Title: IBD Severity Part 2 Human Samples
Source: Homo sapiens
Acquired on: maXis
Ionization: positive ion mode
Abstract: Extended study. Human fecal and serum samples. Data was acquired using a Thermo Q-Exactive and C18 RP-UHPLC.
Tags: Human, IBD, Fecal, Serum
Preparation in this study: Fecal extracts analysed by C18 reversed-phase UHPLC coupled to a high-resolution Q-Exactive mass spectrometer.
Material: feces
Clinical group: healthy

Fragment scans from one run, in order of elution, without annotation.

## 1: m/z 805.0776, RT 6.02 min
357.2792|36  413.2663|224  414.2699|56  415.2823|1000  416.2856|200  417.2868|21  433.2919|177  434.2976|26  607.4146|21  608.4191|169
608.9197|133  609.4213|68

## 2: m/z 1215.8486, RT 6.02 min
357.2820|33  821.5250|109  822.5304|60  823.5391|1000  824.0392|40  824.5432|528  825.5532|142  826.5566|38  827.5364|49  829.5596|75
1215.8361|25

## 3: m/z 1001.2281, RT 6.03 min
357.2833|39  606.2645|26  607.4187|83  607.9092|86  608.4163|1000  608.9225|758  609.3402|25  609.4247|278  609.9188|129  610.4167|60
610.9286|35  804.5654|90  805.0686|93  805.5687|73

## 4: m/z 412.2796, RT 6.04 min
95.0862|45  107.0895|35  133.1021|34  135.1166|128  147.1176|47  161.1319|79  163.1476|79  173.1317|34  175.1494|76  181.1241|49
195.1373|85  201.1640|85  215.1806|144  221.1548|65  229.1937|44  235.1711|37  243.2118|40  247.1690|119  249.1852|43  261.1862|95
275.2005|72  321.2598|42  339.2708|54  340.2694|51  357.2796|1000  358.2836|284  395.2313|44  397.3095|58

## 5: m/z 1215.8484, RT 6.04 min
357.2728|21  785.5824|27  821.5218|75  822.5266|71  823.5394|1000  824.5450|541  825.5499|204  826.5488|39  827.5416|51  828.5391|22
829.5563|103  830.5739|27  1215.8438|22

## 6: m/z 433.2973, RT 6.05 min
95.0879|47  107.0864|91  109.1006|74  119.0854|49  121.1026|103  135.1171|73  147.1165|70  149.1338|113  159.1168|50  175.1504|50
181.1283|47  187.1469|48  195.1394|47  201.1635|77  215.1806|80  221.1541|57  243.2125|48  247.1684|86  261.1859|72  275.1977|53
357.2798|573  358.2836|151  395.2279|318  396.2292|61  413.2391|726  414.2425|139  415.2421|54  431.2472|1000

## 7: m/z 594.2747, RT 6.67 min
180.1012|133  299.1394|36  301.1551|660  302.1593|57  305.1856|192  308.1264|184  484.6755|37  594.2672|1000

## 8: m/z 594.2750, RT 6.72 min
180.1008|266  181.1012|49  213.1981|40  235.1291|58  301.1534|1000  302.1582|268  303.1958|42  305.1860|215  308.1235|102  388.8654|42
490.1625|38  509.1958|44  591.3696|57  594.2661|618

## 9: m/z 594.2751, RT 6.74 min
144.0785|67  180.1035|306  301.1541|1000  302.1591|262  303.1564|85  305.1870|226  308.1220|159  481.0336|64  553.1085|64  575.3309|66
594.2668|691

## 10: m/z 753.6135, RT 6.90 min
83.0849|28  135.1190|44  137.0973|25  149.1326|79  151.1476|40  153.0974|22  163.1512|39  165.1634|33  169.1249|28  177.1633|52
181.1239|28  195.1380|50  209.1520|78  223.1685|35  232.2157|22  235.1696|69  237.1783|23  245.2245|46  249.1846|98  263.1993|80
323.2734|71  324.2729|26  341.2830|183  342.2871|76  343.2939|31  359.2947|1000  360.2980|277  361.3038|93

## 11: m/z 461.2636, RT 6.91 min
149.0965|76  165.0928|36  251.1453|31  397.2395|345  398.2427|106  399.2418|37  415.2531|603  416.2557|142  417.2566|37  433.2630|805
434.2635|264  437.6571|36  451.2697|1000  452.2792|305  453.2691|69

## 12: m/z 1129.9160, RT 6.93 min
341.2851|84  359.2950|1000  360.2980|244  361.3010|34  717.5828|21  735.5922|68  736.5957|34  753.6017|108  754.6043|51  755.6063|21

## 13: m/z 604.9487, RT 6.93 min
81.0697|36  83.0866|45  95.0857|65  109.1013|62  135.1179|56  149.1344|84  163.1488|59  177.1629|45  191.1804|28  195.1385|100
235.1695|46  245.2260|43  249.1841|74  323.2744|40  341.2879|134  357.2790|145  358.2794|60  359.2949|1000  360.2980|324  361.3117|33
397.2437|77  398.2434|28  415.2535|151  416.2527|84  433.2642|159  434.2644|43  451.2696|51  557.4141|50

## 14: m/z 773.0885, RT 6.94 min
341.2820|22  357.2817|23  359.2949|194  360.3004|71  399.2876|1000  400.2908|249  557.4149|37  557.9198|27  755.5328|50  756.5318|24

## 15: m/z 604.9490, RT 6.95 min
83.0856|84  123.1155|46  137.1345|72  149.1331|58  163.1480|68  164.1533|39  189.1684|43  195.1355|46  205.1548|53  245.2309|57
263.1960|51  275.2057|42  323.2740|83  341.2863|114  357.2781|156  358.2801|98  359.2955|1000  360.2960|268  378.2674|39  387.2762|47
397.2403|121  415.2549|145  416.2568|68  433.2630|153  434.2638|70  451.2729|123  563.2733|39  603.3236|143

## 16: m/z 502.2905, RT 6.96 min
397.2415|237  398.2470|34  399.2514|20  415.2519|495  416.2532|105  417.2588|25  419.2437|22  433.2627|646  434.2678|142  435.2694|46
451.2737|1000  452.2751|235  453.2742|88  469.2849|43  470.3721|25  499.3727|23

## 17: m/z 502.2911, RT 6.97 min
397.2408|281  398.2466|74  399.2528|20  415.2528|523  416.2574|104  417.2544|35  419.2489|23  433.2624|585  434.2673|149  451.2739|1000
452.2747|273  453.2787|42  469.2862|52  469.3617|25  499.3774|38  500.3842|44

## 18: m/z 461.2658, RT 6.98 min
82.9440|68  107.0866|53  149.0958|118  165.0886|66  397.2412|414  398.2440|137  415.2497|304  416.2543|205  433.2623|897  434.2624|245
435.2687|112  451.2747|1000  452.2771|264  453.2733|61

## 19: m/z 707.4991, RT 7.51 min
269.0007|48  585.3246|49  707.4923|1000

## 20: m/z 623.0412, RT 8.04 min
287.9482|43  329.9544|41  331.9602|52  333.9445|39  351.9583|78  393.9765|188  413.9737|89  415.9733|109  455.9809|83  475.9986|111
477.9910|379  478.9875|48  540.0065|911  541.0088|113  558.0172|301  623.0327|1000

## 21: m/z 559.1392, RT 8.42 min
188.1139|25  301.2126|26  357.0630|34  555.7070|23  559.1316|1000

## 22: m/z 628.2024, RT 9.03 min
73.0483|268  149.0441|264  167.0523|143  213.0310|134  223.0649|281  225.0500|193  252.0283|169  267.0023|156  268.0005|212  281.0481|147
285.0140|327  286.0081|132  287.0049|175  299.0627|563  301.0601|165  303.0196|171  341.0274|136  355.0686|1000  356.0678|368  357.0615|177
359.0255|290  371.1042|362  400.7577|186  430.0927|175

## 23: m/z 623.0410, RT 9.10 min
331.9588|35  351.9602|39  393.9692|93  413.9781|90  415.9691|79  455.9901|64  457.9775|48  475.9956|96  477.9924|251  478.9883|37
540.0070|724  541.0094|51  558.0161|165  559.0218|40  623.0329|1000

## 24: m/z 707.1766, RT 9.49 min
73.0453|16  74.0490|20  80.9476|32  224.0694|32  284.8164|32  286.0056|26  297.0791|17  300.0577|21  301.0667|17  339.1671|16
355.0704|20  356.0752|29  357.0720|17  360.0275|22  431.0870|18  707.1682|1000

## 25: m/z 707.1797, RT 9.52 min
80.9492|281  123.0823|261  223.0613|325  224.0626|321  299.0681|229  301.0572|309  333.1642|297  355.0684|269  355.0976|233  356.0750|586
357.0658|1000  358.0580|369  361.0280|847  371.1030|731  446.7054|389  535.1704|229

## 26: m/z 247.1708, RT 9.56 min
75.9277|44  107.0608|169  124.0872|1000  125.0887|77  148.0857|229

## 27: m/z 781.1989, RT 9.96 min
115.9648|15  165.9241|15  168.0536|13  223.0647|37  225.0471|23  226.0469|20  281.0504|24  284.8134|17  285.0139|18  299.0653|59
302.0573|13  341.0108|12  342.7733|20  355.0728|39  356.0698|47  357.0673|106  359.0265|23  360.0321|34  361.0208|13  362.0388|15
371.0980|40  372.1012|21  373.1059|14  375.0977|14  429.0832|22  430.0872|18  431.0847|13  781.1882|1000

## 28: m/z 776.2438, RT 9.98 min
149.0446|147  167.0546|76  223.0648|244  224.0615|96  225.0463|87  267.0003|116  281.0530|179  297.0827|82  299.0634|488  300.0688|79
301.0597|76  341.0222|176  342.0208|59  355.0719|1000  356.0708|394  357.0652|146  358.0733|125  359.0271|246  360.0231|110  371.1018|370
372.1035|174  373.0927|158  415.0414|223  429.0899|331  430.0898|74  431.0898|150  445.1181|121  446.1201|84

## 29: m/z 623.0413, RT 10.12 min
190.9029|43  269.9360|45  291.9384|58  329.9656|52  331.9525|65  351.9629|69  393.9700|178  413.9816|59  415.9710|138  455.9866|149
457.9819|53  475.9943|144  477.9930|253  540.0057|1000  541.0098|122  558.0174|355

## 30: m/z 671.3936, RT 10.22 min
271.1253|371  338.3419|1000  614.5752|347

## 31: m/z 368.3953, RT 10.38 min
69.0715|454  74.0602|362  85.1030|345  88.0736|339  93.0689|627  97.1003|437  102.0939|1000  114.0896|442  116.1062|339  123.0816|500
179.0726|328  209.0809|500  268.9816|379  285.0127|385

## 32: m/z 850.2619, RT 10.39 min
223.0663|229  239.0939|48  265.1204|46  281.0529|180  285.0073|92  297.0822|287  299.0646|233  341.0215|77  355.0719|1000  356.0701|225
357.0692|256  358.0784|41  359.0294|197  360.0364|55  371.1016|689  372.1034|402  373.0970|130  374.0956|143  375.0822|55  415.0369|64
429.0895|378  430.0864|153  431.0913|98  445.1219|251  446.1168|93  519.1375|95  520.1349|63  807.0060|49

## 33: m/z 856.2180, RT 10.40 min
223.0649|56  225.0584|53  239.0960|60  300.0746|68  301.0623|85  355.0700|246  356.0736|253  357.0662|335  358.0697|132  359.0309|110
359.0763|63  360.0292|120  361.0319|78  371.0972|185  372.0993|257  373.0968|318  374.0893|74  429.1043|64  430.0984|53  431.0923|100
432.0917|54  439.1645|53  445.1176|72  446.1194|70  447.1212|115  448.1206|84  505.1072|72  856.2086|1000

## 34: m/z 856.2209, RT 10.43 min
223.0613|174  225.0593|70  270.9926|68  287.0067|62  299.0637|116  301.0601|143  355.0695|331  356.0714|267  357.0675|333  358.0730|198
359.0341|76  361.0253|168  371.1008|267  372.1036|183  373.1001|255  374.0988|205  375.0924|61  429.0875|105  430.0888|138  431.0895|256
432.0851|168  433.0934|61  445.1185|139  446.1190|129  447.1181|134  451.2638|51  477.2445|54  856.2089|1000

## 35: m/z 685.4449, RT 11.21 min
685.3149|6  685.4359|1000

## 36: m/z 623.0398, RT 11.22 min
73.0463|131  123.0400|129  158.9666|215  195.9655|133  216.9218|167  226.9465|133  248.9786|137  277.1412|112  291.1562|171  292.9237|167
311.0053|129  331.9504|125  353.9488|135  393.9625|167  415.9843|110  475.9928|253  477.9935|222  510.9991|112  540.0040|983  541.0033|215
558.0196|416  559.2562|120  621.4052|173  621.5160|137  623.0356|1000

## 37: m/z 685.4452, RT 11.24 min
685.4355|1000

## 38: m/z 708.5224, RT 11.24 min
90.9776|58  156.9854|62  216.9234|55  221.1144|45  226.9524|102  287.1551|46  329.1628|55  439.2888|53  495.2668|370  496.2782|160
497.2793|45  551.3307|797  552.3274|276  553.3494|72  607.3929|899  608.3901|245  609.3983|76  663.4537|1000  664.4539|505  665.4539|161

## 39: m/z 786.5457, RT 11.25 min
122.0968|509  124.0877|1000  125.0913|156  179.0761|43  193.0841|52  495.2615|102  496.2769|51  551.3273|338  552.3317|102  607.3947|314
608.3926|181  609.4124|56  663.4577|400  664.4440|117  665.4600|48  783.1980|56

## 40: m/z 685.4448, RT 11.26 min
685.4359|1000

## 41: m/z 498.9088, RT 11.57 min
90.9778|189  123.0396|138  132.9887|72  156.9894|49  158.9624|432  162.9981|82  179.0672|63  179.0978|49  226.9518|1000  237.1100|101
293.1765|80  296.8671|50  296.9887|58  360.3272|63  427.2303|49  431.1829|70  441.2664|53  496.2506|106  497.2432|87  497.2772|155

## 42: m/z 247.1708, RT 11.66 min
107.0604|116  123.0941|30  124.0876|1000  125.0830|30  148.0875|162  149.0900|24  165.1138|116

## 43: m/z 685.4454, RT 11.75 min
90.9763|333  158.9655|485  226.9524|1000  279.1545|225  340.1510|225  351.1790|337  417.1707|217  453.2074|301  683.4459|286

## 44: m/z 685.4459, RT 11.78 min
137.0555|351  174.9556|351  181.0844|368  195.0964|402  226.9526|1000  231.0618|402  309.0250|333  402.9583|419  413.2227|379  550.9844|362
620.5551|345  668.1967|351  683.3718|333  683.6434|333

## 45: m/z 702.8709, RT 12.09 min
90.9777|160  158.9610|119  200.9512|53  218.9246|56  226.9521|1000  227.9524|108  294.9380|152  362.9305|185  363.9343|53  368.8831|52
369.8856|61  430.9125|79  490.3334|57

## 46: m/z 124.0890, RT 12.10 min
62.9289|53  65.0376|63  67.0417|69  77.0397|262  79.0549|310  80.0563|142  81.0537|63  91.0404|53  92.0511|65  94.0615|68
95.0514|90  105.0427|85  106.0650|1000  107.0718|394  120.0823|450  121.0900|468  122.0965|181  124.0899|52

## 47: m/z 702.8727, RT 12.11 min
90.9762|61  158.9641|134  200.9516|26  226.9516|1000  227.9565|71  294.9351|63  362.9252|159  430.8528|22  430.9167|75

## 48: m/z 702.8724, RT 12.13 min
90.9766|49  158.9639|147  226.9517|1000  227.9558|20  294.9423|52  362.9271|162  363.9305|24  430.9119|82

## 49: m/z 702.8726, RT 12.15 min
90.9774|53  158.9618|160  216.9247|21  226.9518|1000  227.9584|50  294.9391|104  296.8640|25  362.9257|302  416.8749|29  430.9181|98
498.8988|29

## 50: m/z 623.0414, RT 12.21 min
247.9303|49  289.9459|61  290.9248|52  331.9535|101  351.9600|45  353.9602|40  393.9718|149  413.9765|96  415.9711|131  455.9880|159
457.9861|78  475.9940|184  476.9951|43  477.9884|325  478.9783|45  540.0077|1000  541.0033|91  558.0223|245
